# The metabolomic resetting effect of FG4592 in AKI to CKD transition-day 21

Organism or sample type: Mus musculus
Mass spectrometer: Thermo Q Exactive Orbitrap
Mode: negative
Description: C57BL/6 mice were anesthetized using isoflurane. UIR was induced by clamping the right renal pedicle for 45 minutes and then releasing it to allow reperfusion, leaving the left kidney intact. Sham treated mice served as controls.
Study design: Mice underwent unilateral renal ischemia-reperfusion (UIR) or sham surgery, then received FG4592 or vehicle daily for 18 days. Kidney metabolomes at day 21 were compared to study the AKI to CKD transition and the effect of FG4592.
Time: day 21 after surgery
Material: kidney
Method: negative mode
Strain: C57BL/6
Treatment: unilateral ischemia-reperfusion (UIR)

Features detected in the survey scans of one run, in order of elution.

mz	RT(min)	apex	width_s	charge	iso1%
150.888	11.89	3.3e5	70	-	-
256.192	11.89	5.9e4	3	-	-
189.030	11.89	2.9e4	10	-	-
530.303	11.89	2.6e4	6	-	-
172.039	11.90	3.2e4	12	-	-
341.074	11.90	2.9e4	10	-	-
257.077	11.90	2.8e4	14	-	-
125.899	11.92	5.1e4	2	-	-
449.276	11.92	3.0e4	3	-	-
138.959	11.92	3.4e4	6	-	-
145.998	11.92	3.0e4	15	-	-
116.932	11.92	2.6e4	7	-	-
134.888	11.94	5.2e4	24	-	-
249.150	11.94	5.0e4	5	-	-
149.987	11.94	4.8e4	24	-	-
412.967	11.94	3.8e4	3	-	-
213.025	11.94	2.9e4	7	-	-
177.055	11.94	2.8e4	10	-	-
368.977	11.94	2.7e4	3	-	-
465.227	11.95	5.2e4	2	-	-
239.165	11.95	4.9e4	6	-	-
313.239	11.95	4.1e4	8	-	-
100.039	11.95	3.1e4	21	-	-
127.896	11.95	2.9e4	13	-	-
418.178	11.96	7.6e4	3	-	-
174.886	11.96	3.9e4	24	-	-
166.993	11.96	3.3e4	9	-	-
267.161	11.96	3.1e4	8	-	-
127.022	11.96	2.8e4	6	-	-
113.988	11.97	2.6e4	10	-	-
136.998	11.98	5.4e5	13	-	-
125.899	11.98	5.8e4	8	-	-
237.117	11.99	3.0e5	4	1	17
152.885	11.99	1.2e5	61	-	-
294.208	11.99	1.1e5	4	-	-
151.889	11.99	5.2e4	53	-	-
453.283	11.99	2.9e4	8	-	-
127.002	11.99	2.8e4	8	-	-
277.145	12.00	3.0e5	5	1	13
122.023	12.01	3.8e5	5	-	-
124.039	12.01	3.5e5	7	-	-
336.195	12.01	2.1e5	4	-	-
119.946	12.01	9.2e4	57	-	-
150.000	12.01	4.6e4	25	-	-
307.192	12.01	4.0e4	11	-	-
363.214	12.02	1.8e5	4	-	-
346.224	12.02	1.5e5	4	-	-
270.208	12.02	1.0e5	4	-	-
381.232	12.02	7.5e4	4	-	-
338.192	12.02	6.1e4	4	-	-
542.338	12.02	5.2e4	60	-	-
269.094	12.02	5.0e4	5	-	-
202.072	12.02	3.0e4	15	-	-
198.077	12.04	3.2e4	6	-	-
150.049	12.04	3.0e4	4	-	-
119.898	12.04	2.8e4	18	-	-
122.023	12.05	4.2e5	8	-	-
335.223	12.05	5.0e4	6	-	-
116.933	12.05	3.3e4	5	-	-
351.103	12.05	2.7e4	15	-	-
142.923	12.06	2.9e5	9	-	-
149.987	12.06	4.9e4	12	-	-
169.061	12.06	3.4e4	35	-	-
145.069	12.06	3.1e4	6	-	-
278.982	12.06	2.7e4	26	-	-
314.939	12.07	6.8e4	5	-	-
285.208	12.07	5.7e4	10	-	-
381.265	12.07	4.4e4	14	-	-
548.337	12.07	2.9e4	18	-	-
200.949	12.07	2.6e4	12	-	-
414.187	12.08	3.5e5	4	1	23
299.159	12.08	7.4e4	3	-	-
316.936	12.08	5.8e4	4	-	-
514.112	12.08	4.8e4	2	-	-
299.081	12.08	2.7e4	3	-	-
142.923	12.09	3.4e5	5	-	-
391.213	12.09	3.2e5	3	1	23
336.985	12.09	1.1e5	5	-	-
335.153	12.09	9.6e4	3	2	34
671.314	12.09	9.1e4	3	-	-
179.034	12.09	4.5e4	3	-	-
408.204	12.09	3.5e4	3	-	-
791.336	12.09	3.4e4	2	-	-
177.030	12.09	3.1e4	5	-	-
185.118	12.09	3.1e4	7	-	-
228.990	12.09	2.9e4	21	-	-
368.093	12.09	2.9e4	15	-	-
827.565	12.09	2.7e4	6	-	-
258.154	12.10	6.0e4	5	-	-
153.055	12.10	4.5e4	6	-	-
187.051	12.10	3.2e4	9	-	-
116.024	12.10	3.0e4	13	-	-
257.077	12.10	2.7e4	7	-	-
148.043	12.11	5.4e5	10	-	-
121.028	12.11	3.6e5	65	-	-
120.895	12.11	8.6e4	58	-	-
279.161	12.11	4.7e4	4	-	-
138.027	12.11	3.5e4	54	-	-
351.218	12.11	3.3e4	7	-	-
141.066	12.11	3.3e4	14	-	-
176.010	12.11	3.0e4	27	-	-
250.145	12.11	2.9e4	5	-	-
288.986	12.13	1.3e5	4	-	-
125.899	12.13	6.0e4	9	-	-
137.965	12.13	3.4e4	17	-	-
337.239	12.13	3.4e4	4	-	-
133.922	12.13	2.9e4	16	-	-
124.050	12.13	2.6e4	14	-	-
208.082	12.14	2.8e4	32	-	-
136.998	12.15	5.8e5	5	-	-
135.970	12.15	5.2e5	15	-	-
146.965	12.15	4.8e5	38	-	-
121.028	12.15	3.5e5	6	-	-
125.928	12.15	3.3e5	47	-	-
261.117	12.15	1.6e5	3	-	-
201.906	12.15	9.4e4	73	-	-
94.028	12.15	2.8e4	4	-	-
374.019	12.15	2.8e4	11	-	-
134.889	12.16	5.8e4	10	-	-
150.038	12.16	3.6e4	23	-	-
178.993	12.16	2.9e4	7	-	-
166.993	12.16	2.9e4	4	-	-
179.034	12.16	2.8e4	15	-	-
192.102	12.17	2.8e4	4	-	-
135.970	12.18	4.8e5	3	-	-
528.310	12.18	8.4e4	45	-	-
196.984	12.18	6.8e4	94	-	-
125.899	12.18	5.8e4	9	-	-
390.233	12.18	4.1e4	3	-	-
239.129	12.18	4.0e4	7	-	-
570.369	12.18	2.6e4	4	-	-
333.208	12.18	2.6e4	7	-	-
189.030	12.18	2.6e4	6	-	-
590.250	12.19	3.1e5	3	2	60
118.898	12.19	2.1e5	80	-	-
331.978	12.19	1.9e5	4	-	-
381.133	12.19	5.8e4	4	-	-
449.135	12.19	3.1e4	4	-	-
122.023	12.21	4.4e5	5	-	-
733.401	12.21	1.5e5	3	1	36
350.897	12.21	1.4e5	3	-	-
348.900	12.21	1.0e5	3	-	-
352.894	12.21	6.0e4	3	-	-
533.313	12.21	4.5e4	3	-	-
588.332	12.21	4.0e4	14	-	-
156.029	12.21	3.5e4	25	-	-
257.077	12.21	3.5e4	7	-	-
174.055	12.21	3.4e4	9	-	-
183.076	12.21	3.3e4	21	-	-
453.283	12.21	3.2e4	4	-	-
247.134	12.21	2.9e4	13	-	-
299.260	12.22	1.1e5	34	-	-
263.166	12.22	5.7e4	3	-	-
168.066	12.22	4.1e4	29	-	-
163.024	12.22	3.9e4	6	-	-
256.847	12.22	3.9e4	25	-	-
157.122	12.22	3.5e4	10	-	-
748.570	12.22	3.4e4	4	-	-
269.088	12.22	3.3e4	17	-	-
256.077	12.23	4.5e4	10	-	-
283.104	12.23	3.2e4	14	-	-
142.050	12.24	4.4e5	136	-	-
353.980	12.24	3.5e5	6	-	-
452.279	12.24	1.1e5	85	-	-
229.181	12.24	1.0e5	25	-	-
546.282	12.24	5.1e4	19	-	-
360.219	12.24	4.7e4	4	-	-
197.060	12.24	4.4e4	3	-	-
632.266	12.24	3.8e4	10	-	-
141.066	12.24	3.3e4	3	-	-
163.014	12.24	3.3e4	18	-	-
116.923	12.24	3.0e4	8	-	-
159.055	12.24	3.0e4	16	-	-
135.970	12.25	5.6e5	9	-	-
169.015	12.25	3.9e4	17	-	-
163.050	12.25	3.9e4	12	-	-
422.222	12.25	3.3e4	10	-	-
97.930	12.25	3.3e4	23	-	-
122.023	12.26	4.2e5	5	-	-
310.988	12.26	1.6e5	7	-	-
147.019	12.26	4.3e4	33	-	-
180.029	12.26	3.6e4	58	-	-
326.234	12.26	3.6e4	2	-	-
175.024	12.26	3.6e4	4	-	-
150.038	12.26	3.4e4	13	-	-
145.097	12.26	3.0e4	6	-	-
145.998	12.26	2.9e4	9	-	-
168.004	12.27	3.4e4	4	-	-
152.071	12.27	2.7e4	11	-	-
291.161	12.28	1.8e5	6	-	-
143.927	12.28	3.9e4	22	-	-
289.068	12.28	3.3e4	5	-	-
564.332	12.29	6.8e4	63	-	-
475.036	12.29	5.8e4	39	-	-
295.104	12.29	3.4e4	18	-	-
183.076	12.29	3.4e4	27	-	-
353.180	12.29	3.2e4	6	-	-
241.144	12.29	3.0e4	6	-	-
343.995	12.29	2.8e4	18	-	-
154.025	12.29	2.8e4	6	-	-
